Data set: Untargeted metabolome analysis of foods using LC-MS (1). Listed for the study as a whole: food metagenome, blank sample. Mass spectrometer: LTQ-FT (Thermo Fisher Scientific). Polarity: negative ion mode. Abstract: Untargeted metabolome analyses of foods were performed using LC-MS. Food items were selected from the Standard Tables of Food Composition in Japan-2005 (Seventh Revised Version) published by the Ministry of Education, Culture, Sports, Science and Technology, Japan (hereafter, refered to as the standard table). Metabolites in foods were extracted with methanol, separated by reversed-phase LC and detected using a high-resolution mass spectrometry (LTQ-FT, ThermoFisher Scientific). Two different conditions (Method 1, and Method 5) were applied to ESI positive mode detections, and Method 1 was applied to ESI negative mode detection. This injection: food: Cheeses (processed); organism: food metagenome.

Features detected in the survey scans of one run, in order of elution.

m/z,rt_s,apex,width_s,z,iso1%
999.020,2687,2.1e5,16,2,118
1364.685,2689,3.8e6,9,1,81
1063.001,2689,3.0e5,11,2,100
861.415,2691,1.9e5,12,1,41
1235.645,2697,2.6e6,12,1,78
795.440,2697,5.3e5,17,1,37
1279.689,2697,3.8e5,12,1,65
1014.502,2697,1.8e5,14,1,56
597.289,2701,4.2e5,17,1,24
340.188,2701,1.9e5,18,-,-
804.316,2706,2.2e5,27,1,32
839.410,2708,1.2e6,12,2,87
1424.725,2708,5.7e5,10,1,83
1023.552,2713,1.8e6,14,1,55
1045.606,2713,7.0e5,13,1,54
1223.568,2713,2.6e5,11,2,135
1098.561,2714,6.3e6,15,1,61
1271.604,2716,3.0e5,11,2,155
777.368,2716,2.6e5,13,1,40
741.331,2718,3.3e5,16,1,29
1355.794,2720,2.9e5,11,1,74
1136.575,2720,2.3e5,15,1,78
1307.610,2722,2.7e6,13,2,152
1071.558,2724,3.5e5,18,2,127
807.452,2729,5.3e6,12,1,44
853.457,2729,1.9e6,12,1,44
1195.688,2729,2.8e5,10,1,59
1050.536,2734,1.3e7,14,1,60
1051.038,2734,9.9e5,10,1,21
809.478,2735,3.1e5,16,1,40
1077.484,2737,9.7e5,14,1,51
1434.755,2739,2.5e5,16,2,138
468.246,2743,1.4e6,13,1,20
531.231,2743,3.5e5,17,1,20
1266.621,2745,1.8e5,11,1,74
776.419,2748,1.6e6,12,1,36
660.272,2750,1.5e6,17,1,26
1336.715,2753,2.4e5,14,1,71
936.996,2753,2.2e5,9,1,23
936.493,2755,8.8e6,13,1,52
793.410,2756,4.4e5,15,1,35
777.368,2756,3.4e5,13,1,33
819.437,2758,3.9e5,12,2,89
1098.554,2758,2.1e5,13,2,126
1082.589,2760,1.8e5,16,1,57
831.341,2762,5.0e5,17,1,37
800.504,2764,3.3e5,16,1,44
900.457,2772,2.6e5,11,1,40
696.862,2776,2.1e5,11,2,65
894.507,2778,1.9e6,15,1,45
861.413,2778,1.7e6,15,1,47
996.504,2785,3.2e5,15,1,54
1128.097,2788,3.3e5,16,2,124
771.414,2790,1.1e6,15,1,30
817.420,2790,2.1e5,14,1,35
1171.613,2795,4.3e5,18,2,133
636.302,2797,5.0e6,19,1,32
927.432,2797,3.2e5,21,1,45
1273.616,2797,2.0e5,14,1,80
1163.621,2801,1.1e6,11,1,62
833.441,2801,6.1e5,12,1,41
675.350,2803,8.3e5,17,1,30
662.351,2807,5.9e5,23,1,28
1041.649,2807,2.4e5,11,1,49
788.399,2809,1.7e5,22,-,-
843.463,2811,1.7e5,14,1,42
612.288,2812,4.2e6,16,1,28
853.483,2812,4.5e5,16,1,41
1211.644,2814,5.6e6,11,1,70
864.446,2814,1.6e6,14,1,39
804.316,2814,5.3e5,17,1,32
1155.692,2814,2.3e5,11,1,55
1201.642,2815,1.7e5,13,1,59
1102.625,2818,2.0e6,13,1,56
746.354,2818,1.3e6,13,1,32
1298.676,2825,4.1e6,13,1,78
1122.622,2831,1.9e5,14,1,62
570.330,2836,4.8e5,18,1,29
963.443,2836,4.5e5,12,1,45
645.308,2836,1.9e5,14,1,33
1262.696,2839,6.5e5,13,1,75
927.433,2841,1.0e6,19,1,42
804.392,2846,3.1e7,19,1,46
1137.573,2848,2.3e5,18,1,50
675.274,2852,2.3e5,18,1,33
843.499,2853,4.3e5,12,1,43
960.485,2856,2.9e5,13,1,55
1320.723,2858,9.1e5,9,1,79
1154.590,2863,3.6e6,18,1,65
1391.733,2864,1.8e6,15,1,81
870.409,2864,1.5e6,20,1,38
544.260,2866,2.4e5,20,1,28
695.361,2867,1.8e6,14,2,72
623.388,2873,2.1e5,14,1,32
939.019,2882,6.5e5,19,2,113
962.019,2882,3.5e5,15,2,116
1173.509,2882,3.0e5,19,1,65
1027.632,2909,4.6e5,14,1,54
960.486,2914,1.9e5,14,1,49
903.460,2916,2.8e7,14,1,53
